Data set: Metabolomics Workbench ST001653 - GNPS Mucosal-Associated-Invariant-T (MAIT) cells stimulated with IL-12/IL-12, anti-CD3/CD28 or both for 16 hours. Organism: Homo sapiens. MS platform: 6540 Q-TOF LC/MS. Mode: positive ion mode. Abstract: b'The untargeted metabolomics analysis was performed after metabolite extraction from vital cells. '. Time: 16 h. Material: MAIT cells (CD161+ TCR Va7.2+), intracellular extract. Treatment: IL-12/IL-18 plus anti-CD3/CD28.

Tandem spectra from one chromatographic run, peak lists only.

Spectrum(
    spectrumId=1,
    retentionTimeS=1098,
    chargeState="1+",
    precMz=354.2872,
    mzs=np.array([90.976, 144.063, 309.263, 80.058, 261.180, 220.934, 96.040, 323.216, 99.078, 143.055]),
    intensities=np.array([100, 91, 74, 56, 45, 38, 38, 34, 31, 29])
)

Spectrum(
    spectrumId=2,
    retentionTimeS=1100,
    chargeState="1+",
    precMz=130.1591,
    mzs=np.array([62.929, 130.157, 103.953, 64.926, 69.069, 60.937, 63.075, 62.967]),
    intensities=np.array([100, 78, 50, 29, 20, 18, 5, 4])
)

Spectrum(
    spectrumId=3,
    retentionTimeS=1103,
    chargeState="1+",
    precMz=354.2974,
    mzs=np.array([144.063, 310.273, 71.067, 309.262, 189.089, 90.975, 254.865, 149.055, 121.100, 321.167]),
    intensities=np.array([100, 32, 25, 20, 17, 14, 12, 11, 10, 10])
)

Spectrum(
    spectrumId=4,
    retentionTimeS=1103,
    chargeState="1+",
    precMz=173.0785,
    mzs=np.array([146.083, 161.117, 96.961, 66.984, 96.979, 146.957, 146.178, 146.131]),
    intensities=np.array([100, 90, 61, 33, 20, 11, 8, 4])
)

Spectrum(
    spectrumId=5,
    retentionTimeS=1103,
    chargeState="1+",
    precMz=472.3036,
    mzs=np.array([472.307, 97.100, 69.044, 360.870, 436.262, 454.284, 256.280, 82.943, 399.198, 90.975]),
    intensities=np.array([100, 17, 15, 13, 10, 9, 8, 8, 8, 7])
)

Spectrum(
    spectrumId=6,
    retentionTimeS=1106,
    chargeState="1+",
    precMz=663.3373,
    mzs=np.array([663.336, 528.885, 80.949, 651.988, 632.332, 175.112, 226.964, 516.522, 249.145, 530.042]),
    intensities=np.array([100, 12, 8, 8, 6, 6, 5, 5, 5, 4])
)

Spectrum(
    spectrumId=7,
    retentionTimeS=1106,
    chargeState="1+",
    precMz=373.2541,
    mzs=np.array([373.255, 73.029, 221.111, 90.976, 343.220, 164.103, 345.240, 270.276, 355.282, 257.096]),
    intensities=np.array([100, 22, 14, 13, 10, 10, 10, 9, 9, 7])
)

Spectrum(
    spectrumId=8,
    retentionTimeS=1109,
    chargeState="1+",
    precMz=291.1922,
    mzs=np.array([149.132, 160.135, 217.121, 259.163, 81.053, 105.068, 280.019, 203.945, 130.885, 90.975]),
    intensities=np.array([100, 48, 36, 22, 22, 22, 21, 21, 18, 16])
)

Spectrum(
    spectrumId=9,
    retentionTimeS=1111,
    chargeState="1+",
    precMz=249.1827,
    mzs=np.array([123.082, 69.037, 127.108]),
    intensities=np.array([100, 11, 9])
)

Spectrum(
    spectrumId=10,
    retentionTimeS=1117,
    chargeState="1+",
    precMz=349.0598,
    mzs=np.array([209.058, 303.226, 247.066, 89.058, 137.063, 349.055, 186.220, 153.052, 289.056, 271.294]),
    intensities=np.array([100, 78, 73, 57, 50, 46, 45, 42, 34, 32])
)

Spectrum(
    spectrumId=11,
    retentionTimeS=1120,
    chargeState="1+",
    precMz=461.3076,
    mzs=np.array([461.306, 294.101, 135.004, 74.058, 326.814, 408.311, 429.297, 403.237, 404.330, 377.098]),
    intensities=np.array([100, 16, 12, 11, 10, 10, 9, 9, 9, 9])
)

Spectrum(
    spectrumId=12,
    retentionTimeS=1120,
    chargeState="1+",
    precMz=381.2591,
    mzs=np.array([381.261, 90.978, 200.196, 164.076, 222.154, 290.085, 246.853, 123.041, 350.230, 171.055]),
    intensities=np.array([100, 47, 35, 31, 23, 21, 18, 16, 12, 11])
)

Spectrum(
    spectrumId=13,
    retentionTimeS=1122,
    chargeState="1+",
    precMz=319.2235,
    mzs=np.array([278.204, 174.136, 186.912, 199.172, 319.220, 178.153, 264.908, 261.180, 317.660, 178.864]),
    intensities=np.array([100, 68, 53, 35, 26, 22, 15, 14, 13, 5])
)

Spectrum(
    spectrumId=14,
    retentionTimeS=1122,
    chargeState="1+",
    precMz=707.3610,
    mzs=np.array([707.361, 407.228, 555.826, 183.103, 693.786, 526.752, 158.961, 505.079, 438.884, 233.072]),
    intensities=np.array([100, 20, 17, 11, 11, 10, 9, 6, 5, 5])
)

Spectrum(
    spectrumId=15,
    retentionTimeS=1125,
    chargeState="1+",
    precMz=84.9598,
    mzs=np.array([84.909, 85.052]),
    intensities=np.array([100, 28])
)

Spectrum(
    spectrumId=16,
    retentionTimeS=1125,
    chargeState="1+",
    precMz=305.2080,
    mzs=np.array([305.208, 280.180, 249.256, 109.064, 90.977, 213.239, 219.059, 277.143, 83.087, 267.060]),
    intensities=np.array([100, 46, 33, 30, 30, 21, 19, 18, 18, 15])
)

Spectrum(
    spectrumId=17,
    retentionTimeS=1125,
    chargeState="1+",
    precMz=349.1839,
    mzs=np.array([349.184, 319.225, 289.216, 137.095, 167.066, 214.918, 141.101, 178.093, 271.134, 250.111]),
    intensities=np.array([100, 21, 14, 12, 11, 11, 9, 3, 3, 3])
)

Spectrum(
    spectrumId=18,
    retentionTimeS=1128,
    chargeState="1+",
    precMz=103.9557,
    mzs=np.array([104.106, 104.150]),
    intensities=np.array([100, 5])
)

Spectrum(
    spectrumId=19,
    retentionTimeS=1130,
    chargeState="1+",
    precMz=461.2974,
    mzs=np.array([393.308, 394.310, 336.305, 335.300, 378.175, 126.053, 90.975, 318.016, 259.942, 461.298]),
    intensities=np.array([100, 55, 35, 33, 32, 29, 22, 21, 20, 18])
)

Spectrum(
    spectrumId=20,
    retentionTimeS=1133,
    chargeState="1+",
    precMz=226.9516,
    mzs=np.array([90.977, 126.053, 96.087, 97.063, 83.086, 145.026, 80.950, 212.115, 126.083]),
    intensities=np.array([100, 40, 27, 16, 13, 12, 11, 9, 5])
)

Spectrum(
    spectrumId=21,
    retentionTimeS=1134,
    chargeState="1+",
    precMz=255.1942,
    mzs=np.array([83.083, 70.074, 85.063, 212.069, 252.847, 70.094]),
    intensities=np.array([100, 99, 75, 25, 14, 11])
)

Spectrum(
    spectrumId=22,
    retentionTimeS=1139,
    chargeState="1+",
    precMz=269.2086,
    mzs=np.array([84.080, 120.087, 118.049, 144.172, 159.192, 72.079, 102.091, 136.059, 200.205, 187.879]),
    intensities=np.array([100, 88, 76, 68, 68, 35, 32, 32, 21, 17])
)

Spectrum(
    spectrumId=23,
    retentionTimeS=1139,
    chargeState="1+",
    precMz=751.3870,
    mzs=np.array([751.383, 496.759, 638.840, 452.219, 413.792, 697.139, 342.975, 695.073, 631.441, 551.722]),
    intensities=np.array([100, 15, 15, 14, 13, 10, 9, 9, 9, 9])
)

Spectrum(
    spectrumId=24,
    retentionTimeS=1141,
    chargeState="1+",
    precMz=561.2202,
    mzs=np.array([561.218, 127.076, 69.032, 475.187, 413.266, 517.227, 128.076, 136.064, 447.267, 288.922]),
    intensities=np.array([100, 19, 14, 12, 6, 6, 5, 4, 3, 3])
)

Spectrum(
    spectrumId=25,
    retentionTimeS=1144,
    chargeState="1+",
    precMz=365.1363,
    mzs=np.array([365.139, 126.052, 238.112, 243.102, 90.977, 80.946, 307.277, 101.074, 247.139, 308.275]),
    intensities=np.array([100, 39, 35, 33, 29, 26, 25, 19, 18, 17])
)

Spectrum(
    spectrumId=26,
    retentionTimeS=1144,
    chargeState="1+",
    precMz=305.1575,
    mzs=np.array([305.157, 90.975, 160.096, 274.121, 290.205, 155.106, 254.826, 118.144, 118.043, 239.949]),
    intensities=np.array([100, 10, 6, 5, 4, 3, 2, 2, 1, 1])
)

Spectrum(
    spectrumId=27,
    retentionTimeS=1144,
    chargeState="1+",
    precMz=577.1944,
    mzs=np.array([577.193, 226.952, 544.261, 376.834, 494.696, 306.896, 311.221, 555.282, 210.903, 133.085]),
    intensities=np.array([100, 42, 33, 24, 23, 18, 18, 16, 16, 15])
)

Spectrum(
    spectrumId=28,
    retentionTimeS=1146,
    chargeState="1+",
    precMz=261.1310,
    mzs=np.array([261.131, 117.069, 200.191, 143.105, 84.078, 206.187, 90.974, 165.101, 165.114, 143.136]),
    intensities=np.array([100, 11, 6, 5, 3, 3, 1, 1, 1, 1])
)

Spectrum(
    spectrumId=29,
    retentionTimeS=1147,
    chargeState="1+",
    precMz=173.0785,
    mzs=np.array([160.109, 130.940, 147.092, 159.090, 147.126, 160.172, 73.107, 159.126]),
    intensities=np.array([100, 97, 88, 55, 8, 7, 6, 6])
)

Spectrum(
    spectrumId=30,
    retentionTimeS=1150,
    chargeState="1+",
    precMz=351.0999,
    mzs=np.array([186.217, 192.992, 283.261, 150.100, 96.920, 224.911, 90.061, 179.064, 119.085, 293.174]),
    intensities=np.array([100, 62, 61, 57, 56, 45, 43, 33, 32, 27])
)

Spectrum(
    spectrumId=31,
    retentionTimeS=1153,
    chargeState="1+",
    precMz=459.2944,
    mzs=np.array([459.293, 129.985, 401.193, 108.044, 393.303, 261.128, 427.273, 425.289, 154.032, 361.192]),
    intensities=np.array([100, 18, 14, 11, 7, 7, 7, 7, 7, 6])
)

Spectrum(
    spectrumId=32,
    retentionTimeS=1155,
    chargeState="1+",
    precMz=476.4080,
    mzs=np.array([74.060, 367.328, 93.069, 90.976, 333.963, 404.342, 158.964, 289.175, 295.151, 257.925]),
    intensities=np.array([100, 18, 15, 12, 10, 9, 9, 9, 8, 7])
)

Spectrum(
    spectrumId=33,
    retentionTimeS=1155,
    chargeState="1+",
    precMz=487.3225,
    mzs=np.array([487.323, 226.951, 80.949, 90.978, 279.088, 249.232, 148.932, 221.815, 288.914, 207.208]),
    intensities=np.array([100, 29, 27, 24, 21, 21, 20, 13, 13, 13])
)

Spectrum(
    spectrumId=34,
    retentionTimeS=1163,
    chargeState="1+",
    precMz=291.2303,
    mzs=np.array([233.188, 235.094, 138.967, 274.143, 232.096, 153.071, 291.227, 147.892, 233.221, 89.060]),
    intensities=np.array([100, 45, 40, 40, 33, 32, 29, 17, 14, 13])
)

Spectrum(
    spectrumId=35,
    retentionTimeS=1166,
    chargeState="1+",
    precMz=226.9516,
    mzs=np.array([90.976, 125.908, 145.012, 95.047, 111.117, 130.119, 91.018, 95.088, 155.149, 120.886]),
    intensities=np.array([100, 27, 24, 19, 16, 9, 8, 6, 5, 4])
)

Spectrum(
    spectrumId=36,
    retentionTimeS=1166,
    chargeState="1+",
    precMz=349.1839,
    mzs=np.array([349.185, 177.110, 80.948, 242.849, 74.096, 292.232, 220.001, 289.212, 235.167, 82.944]),
    intensities=np.array([100, 11, 10, 9, 8, 8, 8, 7, 7, 6])
)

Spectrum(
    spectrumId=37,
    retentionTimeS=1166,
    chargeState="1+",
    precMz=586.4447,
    mzs=np.array([586.446, 270.278, 271.279, 538.271, 246.945, 226.122, 296.857, 154.017, 314.841, 177.115]),
    intensities=np.array([100, 90, 37, 25, 19, 16, 15, 13, 13, 12])
)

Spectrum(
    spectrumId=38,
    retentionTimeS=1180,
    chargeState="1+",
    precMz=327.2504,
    mzs=np.array([327.250, 72.083, 101.063, 239.122, 139.136, 75.024, 60.080, 283.121, 184.207, 322.186]),
    intensities=np.array([100, 7, 5, 5, 4, 4, 3, 3, 3, 2])
)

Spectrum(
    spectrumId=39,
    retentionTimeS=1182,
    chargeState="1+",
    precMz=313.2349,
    mzs=np.array([313.234, 60.079, 283.149, 90.978, 254.245, 60.045, 70.071, 149.029, 187.893, 91.069]),
    intensities=np.array([100, 9, 8, 8, 8, 6, 5, 3, 3, 2])
)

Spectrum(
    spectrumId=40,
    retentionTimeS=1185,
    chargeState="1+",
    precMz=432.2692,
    mzs=np.array([432.269, 71.086, 108.045, 137.068, 387.239, 269.194, 388.357, 82.943, 376.218, 264.132]),
    intensities=np.array([100, 4, 3, 3, 3, 3, 2, 2, 2, 2])
)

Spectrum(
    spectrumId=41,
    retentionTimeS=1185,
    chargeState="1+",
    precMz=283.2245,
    mzs=np.array([283.223, 89.061, 229.083, 114.923, 240.233, 185.012, 137.132, 150.134, 181.867, 269.135]),
    intensities=np.array([100, 72, 36, 35, 26, 23, 23, 18, 18, 15])
)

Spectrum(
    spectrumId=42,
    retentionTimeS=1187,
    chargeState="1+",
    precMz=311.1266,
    mzs=np.array([142.939, 311.127, 60.080, 141.956, 143.937, 128.107, 144.932]),
    intensities=np.array([100, 38, 11, 8, 7, 7, 4])
)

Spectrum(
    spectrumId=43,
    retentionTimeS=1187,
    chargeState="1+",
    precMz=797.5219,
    mzs=np.array([797.522, 759.381, 595.948, 386.269, 721.080, 509.070, 379.119, 294.245, 661.239, 691.226]),
    intensities=np.array([100, 3, 3, 2, 2, 2, 1, 1, 1, 1])
)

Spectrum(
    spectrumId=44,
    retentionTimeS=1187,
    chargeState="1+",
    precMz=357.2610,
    mzs=np.array([357.261, 90.976, 327.228, 111.040, 240.231, 217.098, 91.103, 308.165, 328.226, 91.016]),
    intensities=np.array([100, 19, 12, 12, 9, 5, 3, 2, 2, 2])
)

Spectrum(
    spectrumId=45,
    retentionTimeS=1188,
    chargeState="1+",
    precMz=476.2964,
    mzs=np.array([476.296, 220.873, 107.048, 123.044, 133.084, 349.163, 80.947, 311.124, 463.243, 158.964]),
    intensities=np.array([100, 4, 4, 3, 3, 3, 3, 3, 3, 2])
)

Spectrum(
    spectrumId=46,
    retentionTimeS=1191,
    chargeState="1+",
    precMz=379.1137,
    mzs=np.array([311.125, 142.939, 90.975, 312.130, 209.047, 294.276, 322.236, 106.948, 73.063, 232.072]),
    intensities=np.array([100, 44, 22, 7, 6, 6, 5, 5, 5, 4])
)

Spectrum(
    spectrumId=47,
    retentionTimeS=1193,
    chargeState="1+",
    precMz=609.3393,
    mzs=np.array([609.339, 72.081, 239.123, 227.201, 311.124, 324.021, 316.316, 340.181, 578.864]),
    intensities=np.array([100, 1, 1, 1, 1, 1, 1, 1, 1])
)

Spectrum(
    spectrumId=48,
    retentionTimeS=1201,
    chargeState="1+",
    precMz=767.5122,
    mzs=np.array([767.512, 243.122, 184.073, 437.245, 758.956, 698.965, 158.959, 379.106, 297.140, 627.531]),
    intensities=np.array([100, 1, 1, 1, 1, 1, 1, 1, 1, 1])
)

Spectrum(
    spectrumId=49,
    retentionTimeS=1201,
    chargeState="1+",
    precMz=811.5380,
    mzs=np.array([811.539, 184.075, 769.476, 90.978, 370.153, 542.088, 186.074, 380.956, 104.107, 618.761]),
    intensities=np.array([100, 3, 3, 1, 1, 1, 1, 1, 1, 1])
)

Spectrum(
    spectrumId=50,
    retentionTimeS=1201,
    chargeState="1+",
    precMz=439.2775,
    mzs=np.array([439.278, 60.080, 155.178, 90.976, 411.208, 316.159, 90.063, 89.060, 211.098, 327.036]),
    intensities=np.array([100, 4, 3, 3, 2, 2, 2, 2, 2, 2])
)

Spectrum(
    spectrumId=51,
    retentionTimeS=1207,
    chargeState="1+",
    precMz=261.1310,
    mzs=np.array([261.130, 89.061, 222.871, 146.101, 259.087, 134.924, 90.977, 129.932, 89.101, 195.057]),
    intensities=np.array([100, 20, 6, 5, 5, 2, 2, 1, 1, 1])
)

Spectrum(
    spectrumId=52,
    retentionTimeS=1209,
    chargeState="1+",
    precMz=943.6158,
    mzs=np.array([943.616, 226.953, 853.157, 645.176, 877.703, 673.877, 673.039, 683.121, 227.954, 918.053]),
    intensities=np.array([100, 3, 2, 2, 1, 1, 1, 1, 1, 1])
)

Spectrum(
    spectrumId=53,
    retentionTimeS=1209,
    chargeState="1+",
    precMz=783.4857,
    mzs=np.array([783.485, 184.073, 442.858, 185.076, 209.112, 659.964, 550.059, 294.936, 513.000, 723.483]),
    intensities=np.array([100, 3, 2, 2, 2, 2, 2, 1, 1, 1])
)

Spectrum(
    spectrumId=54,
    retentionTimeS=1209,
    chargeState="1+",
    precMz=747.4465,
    mzs=np.array([679.460, 680.463, 681.466, 747.439, 387.288, 390.284, 361.274, 682.467]),
    intensities=np.array([100, 48, 15, 11, 6, 4, 4, 3])
)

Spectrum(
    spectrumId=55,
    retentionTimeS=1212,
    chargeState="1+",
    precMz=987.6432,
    mzs=np.array([987.643, 226.952, 362.921, 108.947, 852.777, 718.793, 647.813, 783.980, 706.309, 854.561]),
    intensities=np.array([100, 7, 2, 2, 1, 1, 1, 1, 1, 1])
)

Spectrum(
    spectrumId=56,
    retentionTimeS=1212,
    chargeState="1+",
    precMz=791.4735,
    mzs=np.array([723.485, 724.490, 725.489, 791.472, 724.428, 747.471, 732.495, 653.547, 164.010]),
    intensities=np.array([100, 39, 12, 11, 4, 4, 4, 3, 3])
)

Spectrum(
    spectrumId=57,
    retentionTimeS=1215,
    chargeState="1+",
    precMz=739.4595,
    mzs=np.array([739.459, 466.861, 232.127, 695.421, 609.082, 624.994, 403.086, 165.093, 362.921, 605.107]),
    intensities=np.array([100, 3, 2, 2, 2, 2, 2, 2, 2, 2])
)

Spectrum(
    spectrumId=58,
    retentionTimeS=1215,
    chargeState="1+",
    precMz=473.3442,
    mzs=np.array([473.344, 439.277, 439.780, 90.978, 440.279, 304.255, 144.081, 125.055, 85.100, 80.946]),
    intensities=np.array([100, 17, 4, 3, 3, 2, 1, 1, 1, 1])
)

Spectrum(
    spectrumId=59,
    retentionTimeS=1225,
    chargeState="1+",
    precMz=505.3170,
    mzs=np.array([505.316, 71.084, 60.081, 106.949, 483.807, 117.088, 389.231, 116.050, 148.986, 268.262]),
    intensities=np.array([100, 1, 1, 1, 1, 1, 1, 1, 1, 1])
)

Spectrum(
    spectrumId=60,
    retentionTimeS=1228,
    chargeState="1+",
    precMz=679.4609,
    mzs=np.array([679.461, 662.453, 221.140, 241.215, 104.106, 663.461, 605.469, 475.028, 135.078, 60.080]),
    intensities=np.array([100, 4, 3, 2, 2, 2, 2, 2, 2, 1])
)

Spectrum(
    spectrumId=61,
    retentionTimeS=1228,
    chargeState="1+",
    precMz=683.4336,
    mzs=np.array([683.433, 326.209, 213.185, 89.057, 669.482, 225.107, 419.245, 549.169, 616.376, 479.105]),
    intensities=np.array([100, 3, 2, 1, 1, 1, 1, 1, 1, 1])
)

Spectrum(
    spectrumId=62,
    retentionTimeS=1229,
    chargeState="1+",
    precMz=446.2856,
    mzs=np.array([446.286, 90.977, 85.103, 335.288, 89.059, 254.217, 68.058, 292.808, 199.096, 293.237]),
    intensities=np.array([100, 8, 3, 2, 2, 2, 2, 2, 1, 1])
)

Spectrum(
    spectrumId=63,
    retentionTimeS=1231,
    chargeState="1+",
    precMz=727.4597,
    mzs=np.array([727.458, 512.148, 582.275, 713.499, 288.171, 184.070, 104.106, 686.438, 177.113, 555.377]),
    intensities=np.array([100, 3, 2, 2, 2, 2, 2, 1, 1, 1])
)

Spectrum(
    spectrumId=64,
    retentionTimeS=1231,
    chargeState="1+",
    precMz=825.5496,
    mzs=np.array([825.552, 757.553, 793.968, 104.107, 743.925, 528.332, 416.868, 793.484, 637.476, 521.345]),
    intensities=np.array([100, 4, 3, 3, 2, 2, 2, 2, 2, 2])
)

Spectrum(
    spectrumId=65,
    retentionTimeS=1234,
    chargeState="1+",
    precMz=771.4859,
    mzs=np.array([771.484, 226.952, 752.756, 362.926, 400.887, 306.210, 498.905, 738.438, 442.862, 635.542]),
    intensities=np.array([100, 5, 4, 4, 3, 3, 3, 3, 3, 3])
)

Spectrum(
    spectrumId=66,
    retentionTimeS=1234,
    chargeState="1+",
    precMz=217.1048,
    mzs=np.array([217.104, 82.945, 148.124, 144.138, 130.160, 82.984, 177.871]),
    intensities=np.array([100, 51, 18, 17, 10, 3, 2])
)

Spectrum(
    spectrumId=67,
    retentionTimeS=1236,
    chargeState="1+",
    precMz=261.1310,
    mzs=np.array([261.131, 119.086, 136.072, 106.074, 116.067, 200.199, 64.976, 81.072, 146.094, 116.089]),
    intensities=np.array([100, 6, 6, 5, 4, 3, 3, 3, 2, 1])
)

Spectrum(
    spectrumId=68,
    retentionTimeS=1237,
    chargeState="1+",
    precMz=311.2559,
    mzs=np.array([311.255, 146.912, 90.976, 60.081, 135.043, 281.166, 129.984, 255.102, 176.920, 192.807]),
    intensities=np.array([100, 36, 28, 23, 22, 13, 11, 10, 10, 5])
)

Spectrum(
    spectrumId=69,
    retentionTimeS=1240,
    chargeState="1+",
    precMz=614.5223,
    mzs=np.array([614.521, 85.101, 177.111, 311.705, 423.158, 457.249, 185.084, 155.064, 152.044, 411.914]),
    intensities=np.array([100, 6, 6, 6, 5, 5, 5, 4, 4, 4])
)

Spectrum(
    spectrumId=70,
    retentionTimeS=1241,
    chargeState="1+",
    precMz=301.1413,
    mzs=np.array([123.115, 69.068, 96.922, 80.946, 180.853, 217.102, 212.236, 96.986, 96.959]),
    intensities=np.array([100, 65, 62, 54, 33, 17, 15, 4, 4])
)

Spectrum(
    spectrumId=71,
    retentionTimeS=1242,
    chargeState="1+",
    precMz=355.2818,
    mzs=np.array([355.281, 90.977, 223.098, 220.933, 117.069, 84.961, 116.072, 287.194, 253.932, 325.197]),
    intensities=np.array([100, 24, 4, 3, 3, 3, 3, 3, 3, 2])
)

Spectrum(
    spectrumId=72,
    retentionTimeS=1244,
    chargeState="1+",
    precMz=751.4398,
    mzs=np.array([751.439, 695.458, 389.304, 694.518, 609.402, 295.145, 570.518, 390.301, 683.420, 86.097]),
    intensities=np.array([100, 5, 2, 2, 2, 2, 2, 2, 2, 1])
)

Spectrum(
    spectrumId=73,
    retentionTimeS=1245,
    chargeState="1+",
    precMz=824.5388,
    mzs=np.array([756.550, 757.555, 824.537, 758.559, 146.983, 697.470, 809.774, 429.079, 755.281, 226.953]),
    intensities=np.array([100, 61, 20, 15, 9, 8, 3, 3, 3, 3])
)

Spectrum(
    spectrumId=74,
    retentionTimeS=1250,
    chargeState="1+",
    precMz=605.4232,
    mzs=np.array([605.424]),
    intensities=np.array([100])
)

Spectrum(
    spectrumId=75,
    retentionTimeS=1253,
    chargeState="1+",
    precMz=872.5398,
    mzs=np.array([804.550, 805.555, 872.546, 806.557, 745.474, 621.486, 146.983, 804.664]),
    intensities=np.array([100, 56, 22, 10, 7, 4, 4, 3])
)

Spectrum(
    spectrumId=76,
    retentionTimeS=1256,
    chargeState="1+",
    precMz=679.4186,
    mzs=np.array([679.425, 99.041, 454.192, 81.028, 521.347, 477.385, 219.173, 125.096, 82.944, 576.380]),
    intensities=np.array([100, 10, 9, 7, 7, 6, 5, 5, 5, 5])
)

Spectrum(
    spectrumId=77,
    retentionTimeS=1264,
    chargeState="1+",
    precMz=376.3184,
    mzs=np.array([376.320, 90.976, 133.100, 262.882, 116.994, 186.888, 333.237, 332.295, 94.077, 203.063]),
    intensities=np.array([100, 59, 21, 21, 20, 18, 13, 12, 11, 10])
)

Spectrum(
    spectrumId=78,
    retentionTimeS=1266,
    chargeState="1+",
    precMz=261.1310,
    mzs=np.array([261.131, 189.932, 230.105, 177.128, 165.048, 254.055, 142.985, 71.905]),
    intensities=np.array([100, 2, 2, 2, 1, 1, 1, 1])
)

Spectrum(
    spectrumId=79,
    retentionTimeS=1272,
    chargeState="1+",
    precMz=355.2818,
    mzs=np.array([355.281, 81.069, 241.235, 229.094, 74.057, 319.685, 251.065, 90.978, 116.977, 171.114]),
    intensities=np.array([100, 16, 8, 6, 5, 5, 5, 4, 4, 3])
)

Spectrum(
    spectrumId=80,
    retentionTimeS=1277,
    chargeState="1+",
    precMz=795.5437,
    mzs=np.array([795.544, 184.073, 185.078, 479.176, 639.427, 90.975, 640.340, 287.196, 273.037, 184.100]),
    intensities=np.array([100, 6, 5, 4, 4, 4, 3, 3, 3, 3])
)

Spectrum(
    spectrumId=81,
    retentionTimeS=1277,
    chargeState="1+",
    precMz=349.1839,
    mzs=np.array([349.184, 219.175, 283.107, 281.203, 272.173, 123.077, 136.076, 323.071, 107.945, 219.232]),
    intensities=np.array([100, 10, 8, 7, 7, 5, 4, 3, 1, 1])
)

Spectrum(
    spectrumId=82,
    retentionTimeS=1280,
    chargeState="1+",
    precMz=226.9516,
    mzs=np.array([90.977, 137.096, 137.011, 186.126, 156.887]),
    intensities=np.array([100, 29, 16, 9, 5])
)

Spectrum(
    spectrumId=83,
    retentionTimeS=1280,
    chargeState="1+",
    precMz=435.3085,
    mzs=np.array([435.309, 89.059, 127.033, 90.977, 355.138, 125.097, 385.257, 128.070, 298.949, 302.200]),
    intensities=np.array([100, 17, 9, 9, 9, 9, 9, 9, 8, 8])
)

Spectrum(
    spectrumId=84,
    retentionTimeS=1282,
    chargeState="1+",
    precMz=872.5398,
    mzs=np.array([804.551, 805.552, 872.535, 806.558, 745.476, 82.944, 805.810, 807.553, 805.892, 327.190]),
    intensities=np.array([100, 60, 35, 12, 8, 4, 4, 4, 3, 3])
)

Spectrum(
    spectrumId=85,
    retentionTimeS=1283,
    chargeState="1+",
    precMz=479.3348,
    mzs=np.array([479.334, 283.178, 269.247, 441.294, 109.022, 372.790, 209.108, 159.077, 177.111, 188.161]),
    intensities=np.array([100, 8, 4, 4, 4, 4, 4, 3, 3, 3])
)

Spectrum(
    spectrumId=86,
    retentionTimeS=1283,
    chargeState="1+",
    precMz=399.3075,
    mzs=np.array([399.307, 109.100, 104.106, 172.114, 311.292, 143.161, 188.039, 194.089, 243.073, 383.272]),
    intensities=np.array([100, 13, 13, 12, 10, 6, 6, 6, 5, 5])
)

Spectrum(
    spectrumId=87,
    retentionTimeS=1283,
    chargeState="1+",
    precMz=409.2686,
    mzs=np.array([90.977, 409.263, 151.970, 71.073, 74.066, 161.026, 343.195, 140.040, 81.018, 161.064]),
    intensities=np.array([100, 83, 48, 40, 39, 31, 28, 27, 26, 25])
)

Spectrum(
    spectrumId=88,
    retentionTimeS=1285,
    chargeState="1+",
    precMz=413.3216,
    mzs=np.array([413.323, 121.102, 338.282, 357.142, 294.177, 339.289, 201.124, 194.036, 356.112, 118.942]),
    intensities=np.array([100, 9, 9, 8, 6, 6, 5, 5, 4, 4])
)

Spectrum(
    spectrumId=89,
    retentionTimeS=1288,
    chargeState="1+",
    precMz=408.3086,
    mzs=np.array([81.019, 94.026, 250.177, 221.175, 266.174, 164.104, 192.136, 151.097, 150.089, 108.042]),
    intensities=np.array([100, 35, 33, 12, 9, 8, 7, 7, 7, 6])
)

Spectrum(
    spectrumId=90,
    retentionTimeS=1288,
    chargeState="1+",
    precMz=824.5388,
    mzs=np.array([756.549, 757.554, 824.542, 758.552, 697.480, 86.097, 288.921, 265.145, 146.981, 226.948]),
    intensities=np.array([100, 41, 19, 14, 7, 6, 6, 6, 4, 4])
)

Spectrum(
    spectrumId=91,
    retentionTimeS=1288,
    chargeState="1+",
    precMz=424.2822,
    mzs=np.array([357.147, 90.978, 96.993, 351.130, 358.152, 123.113, 220.932, 237.146, 343.190, 85.102]),
    intensities=np.array([100, 42, 15, 14, 12, 12, 12, 10, 9, 9])
)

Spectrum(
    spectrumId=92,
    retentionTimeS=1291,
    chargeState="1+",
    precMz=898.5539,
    mzs=np.array([830.566, 831.568, 832.581, 898.563, 691.068, 771.495, 697.313, 853.672, 772.496, 494.043]),
    intensities=np.array([100, 42, 25, 19, 6, 6, 4, 4, 4, 3])
)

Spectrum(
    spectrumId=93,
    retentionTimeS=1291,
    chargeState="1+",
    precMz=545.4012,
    mzs=np.array([545.402, 117.090, 285.120, 95.085, 228.217, 207.997, 109.099, 413.305, 317.206, 104.104]),
    intensities=np.array([100, 10, 8, 8, 7, 6, 6, 6, 5, 5])
)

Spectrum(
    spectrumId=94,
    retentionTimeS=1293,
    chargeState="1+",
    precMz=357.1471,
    mzs=np.array([357.147, 90.977, 265.851, 217.049, 120.968, 313.205, 220.934, 327.180, 270.276, 73.955]),
    intensities=np.array([100, 60, 13, 11, 9, 9, 7, 6, 6, 4])
)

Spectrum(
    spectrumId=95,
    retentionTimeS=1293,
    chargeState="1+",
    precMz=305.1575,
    mzs=np.array([305.157, 90.978, 161.131, 71.084, 80.021, 90.066, 298.010, 105.105, 80.038, 91.023]),
    intensities=np.array([100, 17, 6, 5, 5, 5, 2, 1, 1, 1])
)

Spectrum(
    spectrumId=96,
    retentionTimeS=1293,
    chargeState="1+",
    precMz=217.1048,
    mzs=np.array([217.106, 87.044, 177.086, 80.946, 184.204, 174.093, 87.074]),
    intensities=np.array([100, 18, 16, 14, 7, 6, 2])
)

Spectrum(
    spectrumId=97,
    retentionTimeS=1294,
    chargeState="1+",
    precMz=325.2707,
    mzs=np.array([325.271, 86.097, 81.068, 199.023, 245.172, 173.048, 245.150, 193.080, 279.094, 307.200]),
    intensities=np.array([100, 72, 60, 51, 45, 39, 38, 18, 17, 17])
)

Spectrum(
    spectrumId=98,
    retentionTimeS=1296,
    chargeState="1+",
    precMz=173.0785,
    mzs=np.array([146.085, 147.082, 173.076, 133.930, 92.901, 82.972, 63.059, 146.119, 82.982, 147.134]),
    intensities=np.array([100, 90, 59, 48, 20, 12, 11, 10, 6, 6])
)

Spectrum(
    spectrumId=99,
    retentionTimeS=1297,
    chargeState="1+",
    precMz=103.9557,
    mzs=np.array([60.081, 67.041, 64.916, 67.059]),
    intensities=np.array([100, 37, 15, 7])
)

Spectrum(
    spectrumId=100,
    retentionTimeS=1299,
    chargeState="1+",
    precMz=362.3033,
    mzs=np.array([90.977, 100.970, 307.273, 190.120, 158.962, 256.160, 107.068, 203.050, 164.156, 126.049]),
    intensities=np.array([100, 27, 19, 14, 14, 13, 11, 10, 9, 7])
)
